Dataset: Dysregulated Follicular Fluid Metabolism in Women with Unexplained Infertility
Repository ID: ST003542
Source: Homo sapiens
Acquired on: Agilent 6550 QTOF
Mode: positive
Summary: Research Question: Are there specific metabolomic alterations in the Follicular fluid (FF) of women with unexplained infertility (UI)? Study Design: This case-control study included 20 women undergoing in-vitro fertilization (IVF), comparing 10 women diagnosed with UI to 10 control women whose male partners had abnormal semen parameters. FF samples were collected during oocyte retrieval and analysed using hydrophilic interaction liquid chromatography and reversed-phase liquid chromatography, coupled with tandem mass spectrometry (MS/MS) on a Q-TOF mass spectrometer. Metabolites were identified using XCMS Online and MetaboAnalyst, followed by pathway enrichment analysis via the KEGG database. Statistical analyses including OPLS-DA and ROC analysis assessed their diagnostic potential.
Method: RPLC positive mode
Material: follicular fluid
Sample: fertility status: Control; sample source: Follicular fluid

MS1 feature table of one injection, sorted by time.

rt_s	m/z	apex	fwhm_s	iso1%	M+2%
1255	205.118	4.3e2	20	-	-
1255	482.630	3.7e2	19	-	-
1255	286.930	3.6e2	25	-	-
1255	438.836	2.7e2	13	-	-
1258	140.067	8.2e2	9	-	-
1258	130.062	6.8e2	11	-	-
1258	101.018	4.7e2	20	-	-
1258	207.059	3.6e2	14	-	-
1258	167.140	3.6e2	18	-	-
1258	150.981	3.5e2	23	-	-
1258	254.085	2.7e2	9	-	-
1258	274.270	2.5e2	13	-	-
1259	143.040	9.3e2	13	-	-
1259	161.012	5.4e2	19	-	-
1259	145.100	4.4e2	9	-	-
1259	182.078	3.6e2	15	-	-
1259	227.012	3.5e2	31	-	-
1259	326.043	2.8e2	12	-	-
1260	153.064	8.1e2	23	-	-
1260	101.079	7.3e2	74	-	-
1260	110.539	6.1e2	47	-	-
1260	164.045	5.6e2	20	-	-
1260	197.076	5.3e2	55	-	-
1260	138.961	4.9e2	28	-	-
1260	143.105	4.7e2	31	-	-
1260	300.825	3.5e2	12	-	-
1263	192.014	1.0e3	17	-	-
1263	181.081	8.7e2	48	-	-
1263	259.053	7.4e2	18	-	-
1263	158.017	5.7e2	28	-	-
1263	129.969	4.8e2	26	-	-
1263	275.005	4.3e2	30	-	-
1263	122.095	3.5e2	50	-	-
1263	293.241	3.3e2	12	-	-
1263	300.961	3.3e2	16	-	-
1263	100.954	2.9e2	16	-	-
1263	194.839	2.9e2	20	-	-
1264	192.028	8.5e2	25	-	-
1264	120.088	8.3e2	38	-	-
1264	144.980	6.0e2	23	-	-
